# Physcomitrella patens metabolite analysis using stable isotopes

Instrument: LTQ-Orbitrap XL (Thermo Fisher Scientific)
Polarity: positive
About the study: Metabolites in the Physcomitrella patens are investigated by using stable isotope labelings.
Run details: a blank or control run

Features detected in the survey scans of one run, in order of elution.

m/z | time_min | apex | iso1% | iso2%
342.264 | 37.64 | 7.7e3 | - | -
516.317 | 37.64 | 5.7e3 | - | -
304.212 | 37.64 | 5.0e3 | - | -
458.275 | 37.64 | 4.9e3 | - | -
182.150 | 37.64 | 4.5e3 | - | -
444.259 | 37.64 | 4.4e3 | - | -
842.687 | 37.64 | 4.4e3 | - | -
521.315 | 37.64 | 3.3e3 | - | -
867.683 | 37.69 | 1.8e4 | - | -
328.248 | 37.69 | 8.6e3 | - | -
478.279 | 37.69 | 8.6e3 | - | -
155.122 | 37.69 | 7.2e3 | - | -
405.268 | 37.69 | 4.4e3 | - | -
420.369 | 37.69 | 4.3e3 | - | -
463.310 | 37.69 | 4.2e3 | - | -
694.387 | 37.69 | 3.8e3 | - | -
347.226 | 37.69 | 3.7e3 | - | -
560.380 | 37.69 | 3.6e3 | - | -
384.311 | 37.69 | 3.5e3 | - | -
291.166 | 37.73 | 1.5e4 | - | -
344.207 | 37.73 | 3.9e3 | - | -
370.226 | 37.77 | 1.5e4 | - | -
394.316 | 37.77 | 5.0e3 | - | -
279.991 | 37.77 | 4.7e3 | - | -
187.126 | 37.77 | 3.5e3 | - | -
361.026 | 37.77 | 3.3e3 | - | -
1126.978 | 37.82 | 1.1e4 | - | -
138.995 | 37.82 | 1.0e4 | - | -
841.684 | 37.82 | 8.7e3 | - | -
546.328 | 37.82 | 7.2e3 | - | -
328.915 | 37.82 | 6.3e3 | - | -
562.323 | 37.82 | 4.5e3 | - | -
561.311 | 37.82 | 3.5e3 | - | -
422.239 | 37.82 | 3.4e3 | - | -
776.620 | 37.82 | 3.2e3 | - | -
399.219 | 37.86 | 1.0e4 | - | -
370.259 | 37.86 | 5.0e3 | - | -
479.305 | 37.86 | 4.4e3 | - | -
648.396 | 37.86 | 3.9e3 | - | -
212.964 | 37.86 | 3.8e3 | - | -
472.291 | 37.86 | 3.8e3 | - | -
498.291 | 37.86 | 3.5e3 | - | -
359.262 | 37.86 | 3.5e3 | - | -
224.012 | 37.86 | 3.3e3 | - | -
582.385 | 37.86 | 3.3e3 | - | -
397.222 | 37.95 | 1.0e4 | - | -
868.686 | 37.95 | 1.0e4 | - | -
502.301 | 37.95 | 8.3e3 | - | -
198.111 | 37.95 | 4.7e3 | - | -
374.254 | 37.99 | 1.4e4 | - | -
404.207 | 37.99 | 8.9e3 | - | -
131.043 | 38.03 | 3.9e3 | - | -
344.280 | 38.08 | 1.0e4 | - | -
408.351 | 38.08 | 6.4e3 | - | -
816.688 | 38.08 | 4.8e3 | - | -
332.280 | 38.08 | 3.2e3 | - | -
532.355 | 38.12 | 1.2e4 | - | -
293.163 | 38.12 | 5.2e3 | - | -
748.402 | 38.12 | 4.7e3 | - | -
182.150 | 38.12 | 3.8e3 | - | -
486.343 | 38.12 | 3.8e3 | - | -
505.320 | 38.12 | 3.5e3 | - | -
125.986 | 38.16 | 6.9e3 | - | -
360.202 | 38.16 | 3.9e3 | - | -
692.422 | 38.16 | 3.7e3 | - | -
472.327 | 38.16 | 3.3e3 | - | -
648.396 | 38.21 | 1.4e4 | - | -
361.343 | 38.25 | 7.7e3 | - | -
620.364 | 38.25 | 7.7e3 | - | -
460.254 | 38.25 | 3.9e3 | - | -
316.285 | 38.25 | 3.8e3 | - | -
437.346 | 38.25 | 3.8e3 | - | -
345.204 | 38.29 | 1.1e4 | - | -
536.383 | 38.29 | 4.4e3 | - | -
387.305 | 38.29 | 3.9e3 | - | -
380.337 | 38.34 | 8.8e3 | - | -
466.344 | 38.34 | 7.7e3 | - | -
533.397 | 38.34 | 4.7e3 | - | -
460.295 | 38.38 | 1.3e4 | - | -
535.380 | 38.42 | 1.7e4 | - | -
535.389 | 38.42 | 1.1e4 | - | -
1152.977 | 38.42 | 7.4e3 | 48 | -
394.280 | 38.42 | 5.3e3 | - | -
574.397 | 38.42 | 4.6e3 | - | -
568.333 | 38.42 | 3.6e3 | - | -
489.329 | 38.47 | 1.4e4 | - | -
413.341 | 38.47 | 1.1e4 | - | -
356.280 | 38.47 | 1.0e4 | - | -
494.367 | 38.47 | 6.5e3 | - | -
340.252 | 38.47 | 5.9e3 | - | -
172.170 | 38.47 | 5.1e3 | - | -
400.269 | 38.47 | 4.4e3 | - | -
421.263 | 38.47 | 3.8e3 | - | -
431.166 | 38.47 | 3.6e3 | - | -
512.307 | 38.47 | 3.5e3 | - | -
444.296 | 38.51 | 7.0e3 | - | -
254.969 | 38.51 | 3.8e3 | - | -
388.306 | 38.55 | 4.0e3 | - | -
708.417 | 38.55 | 3.5e3 | - | -
533.360 | 38.64 | 3.4e3 | - | -
486.306 | 38.68 | 4.6e3 | - | -
386.290 | 38.73 | 9.4e3 | - | -
176.988 | 38.73 | 3.5e3 | - | -
198.109 | 38.77 | 5.1e3 | - | -
464.137 | 38.77 | 3.4e3 | - | -
330.264 | 38.86 | 1.6e4 | - | -
437.403 | 38.86 | 5.5e3 | - | -
102.091 | 38.90 | 9.7e3 | - | -
339.235 | 38.90 | 3.2e3 | - | -
589.446 | 38.95 | 1.2e4 | 30 | -
430.280 | 38.95 | 8.5e3 | - | -
488.326 | 38.95 | 7.1e3 | - | -
517.360 | 38.95 | 6.5e3 | - | -
204.007 | 38.99 | 6.1e3 | - | -
198.110 | 38.99 | 4.5e3 | - | -
400.288 | 38.99 | 4.1e3 | - | -
299.913 | 39.03 | 6.0e3 | - | -
416.264 | 39.03 | 5.9e3 | - | -
375.293 | 39.03 | 3.9e3 | - | -
472.291 | 39.03 | 3.2e3 | - | -
372.256 | 39.08 | 4.4e3 | - | -
163.991 | 39.08 | 3.3e3 | - | -
361.343 | 39.12 | 1.1e4 | - | -
577.133 | 39.12 | 3.2e3 | - | -
292.248 | 39.17 | 1.6e4 | - | -
417.315 | 39.17 | 1.4e4 | - | -
840.602 | 39.17 | 6.3e3 | - | -
525.368 | 39.17 | 5.0e3 | - | -
382.244 | 39.17 | 4.4e3 | - | -
254.969 | 39.17 | 3.7e3 | - | -
511.184 | 39.21 | 4.1e3 | - | -
236.157 | 39.26 | 6.9e3 | - | -
460.254 | 39.26 | 4.0e3 | - | -
478.264 | 39.26 | 3.3e3 | - | -
198.110 | 39.30 | 4.5e3 | - | -
279.991 | 39.30 | 3.6e3 | - | -
424.364 | 39.34 | 5.8e3 | - | -
282.222 | 39.34 | 3.2e3 | - | -
327.008 | 39.39 | 4.3e3 | - | -
578.315 | 39.39 | 3.3e3 | - | -
329.005 | 39.43 | 4.5e3 | - | -
500.322 | 39.43 | 3.8e3 | - | -
598.380 | 39.43 | 3.8e3 | - | -
433.364 | 39.47 | 4.5e3 | - | -
464.137 | 39.47 | 3.8e3 | - | -
163.991 | 39.47 | 3.4e3 | - | -
787.563 | 39.52 | 4.0e3 | - | -
521.352 | 39.56 | 3.4e3 | - | -
432.238 | 39.61 | 1.7e4 | - | -
805.573 | 39.61 | 5.9e3 | 52 | -
580.333 | 39.61 | 3.2e3 | - | -
850.631 | 39.65 | 6.6e3 | - | -
198.113 | 39.65 | 4.4e3 | - | -
504.281 | 39.65 | 3.8e3 | - | -
355.296 | 39.69 | 4.2e3 | - | -
428.301 | 39.69 | 4.1e3 | - | -
662.411 | 39.69 | 3.3e3 | - | -
358.223 | 39.69 | 3.2e3 | - | -
341.353 | 39.78 | 7.8e3 | - | -
392.374 | 39.83 | 3.4e3 | - | -
300.253 | 39.87 | 1.6e4 | - | -
402.304 | 39.87 | 1.1e4 | - | -
280.126 | 39.87 | 5.8e3 | - | -
468.390 | 39.87 | 4.4e3 | - | -
280.129 | 39.87 | 3.9e3 | - | -
479.305 | 39.87 | 3.7e3 | - | -
582.385 | 39.87 | 3.6e3 | - | -
472.291 | 39.87 | 3.5e3 | - | -
422.239 | 39.87 | 3.2e3 | - | -
236.184 | 39.91 | 8.8e3 | - | -
480.406 | 39.91 | 4.2e3 | - | -
460.270 | 39.96 | 9.6e3 | - | -
388.306 | 39.96 | 7.1e3 | - | -
676.427 | 39.96 | 3.8e3 | - | -
472.327 | 40.00 | 5.2e3 | - | -
622.417 | 40.04 | 3.9e3 | - | -
598.380 | 40.04 | 3.2e3 | - | -
355.296 | 40.09 | 5.6e3 | - | -
430.223 | 40.09 | 5.3e3 | - | -
352.306 | 40.18 | 7.1e3 | - | -
574.359 | 40.22 | 5.5e3 | - | -
447.117 | 40.22 | 3.5e3 | - | -
433.299 | 40.26 | 3.6e3 | - | -
480.426 | 40.31 | 1.7e4 | 35 | -
463.310 | 40.31 | 3.3e3 | - | -
620.403 | 40.35 | 1.0e4 | 33 | -
540.447 | 40.35 | 1.0e4 | 34 | -
314.284 | 40.35 | 8.8e3 | - | -
566.341 | 40.35 | 5.7e3 | - | -
145.990 | 40.35 | 5.0e3 | - | -
478.264 | 40.35 | 4.4e3 | - | -
851.634 | 40.35 | 4.2e3 | - | -
222.993 | 40.35 | 3.9e3 | - | -
279.991 | 40.35 | 3.7e3 | - | -
490.374 | 40.35 | 3.3e3 | - | -
622.380 | 40.40 | 4.2e3 | - | -
314.269 | 40.40 | 4.0e3 | - | -
678.443 | 40.40 | 3.8e3 | - | -
582.385 | 40.40 | 3.6e3 | - | -
520.138 | 40.40 | 3.4e3 | - | -
